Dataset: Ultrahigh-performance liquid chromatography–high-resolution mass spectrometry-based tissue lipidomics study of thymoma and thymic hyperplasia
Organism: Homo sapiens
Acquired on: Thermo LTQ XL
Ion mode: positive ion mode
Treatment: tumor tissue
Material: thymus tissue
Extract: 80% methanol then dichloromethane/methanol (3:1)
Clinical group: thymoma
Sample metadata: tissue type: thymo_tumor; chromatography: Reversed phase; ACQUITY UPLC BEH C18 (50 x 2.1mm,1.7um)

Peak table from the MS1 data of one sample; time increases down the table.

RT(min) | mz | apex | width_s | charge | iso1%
5.03 | 780.517 | 1.2e4 | 10 | - | -
5.03 | 701.601 | 1.2e4 | 8 | - | -
5.03 | 273.254 | 9.2e3 | 5 | - | -
5.05 | 734.569 | 8.3e4 | 7 | - | -
5.05 | 774.564 | 4.9e4 | 7 | 1 | 34
5.05 | 436.341 | 3.4e4 | 5 | - | -
5.05 | 808.585 | 2.9e4 | 7 | 1 | 41
5.06 | 727.575 | 2.7e4 | 12 | 1 | 45
5.06 | 752.580 | 2.1e4 | 9 | 1 | 40
5.06 | 701.502 | 1.7e4 | 6 | - | -
5.06 | 701.616 | 1.6e4 | 6 | - | -
5.06 | 752.519 | 1.6e4 | 18 | - | -
5.06 | 729.526 | 1.4e4 | 15 | - | -
5.06 | 880.584 | 1.3e4 | 9 | 1 | 55
5.06 | 338.334 | 1.3e4 | 21 | - | -
5.06 | 748.547 | 1.2e4 | 19 | - | -
5.06 | 701.629 | 1.1e4 | 6 | - | -
5.06 | 742.537 | 9.9e3 | 13 | - | -
5.06 | 540.498 | 8.6e3 | 12 | - | -
5.08 | 382.332 | 2.7e4 | 92 | - | -
5.08 | 694.523 | 2.5e4 | 8 | 1 | 51
5.08 | 731.565 | 1.6e4 | 5 | - | -
5.08 | 802.538 | 9.0e3 | 8 | - | -
5.09 | 412.378 | 2.5e4 | 56 | 1 | 21
5.09 | 672.541 | 1.7e4 | 7 | - | -
5.09 | 839.510 | 8.7e3 | 6 | - | -
5.11 | 829.679 | 8.4e3 | 9 | 1 | 61
5.12 | 792.552 | 4.1e4 | 9 | 1 | 43
5.12 | 267.983 | 2.5e4 | 10 | - | -
5.12 | 423.306 | 2.0e4 | 14 | - | -
5.12 | 467.744 | 1.1e4 | 5 | - | -
5.12 | 713.541 | 9.9e3 | 4 | - | -
5.12 | 762.022 | 9.1e3 | 4 | 2 | 62
5.14 | 125.986 | 3.6e4 | 16 | - | -
5.14 | 362.268 | 2.5e4 | 6 | 2 | 38
5.14 | 287.074 | 1.4e4 | 14 | - | -
5.14 | 134.987 | 1.4e4 | 8 | - | -
5.14 | 1130.809 | 1.2e4 | 9 | - | -
5.14 | 728.028 | 1.2e4 | 6 | 2 | 113
5.14 | 384.364 | 1.2e4 | 14 | - | -
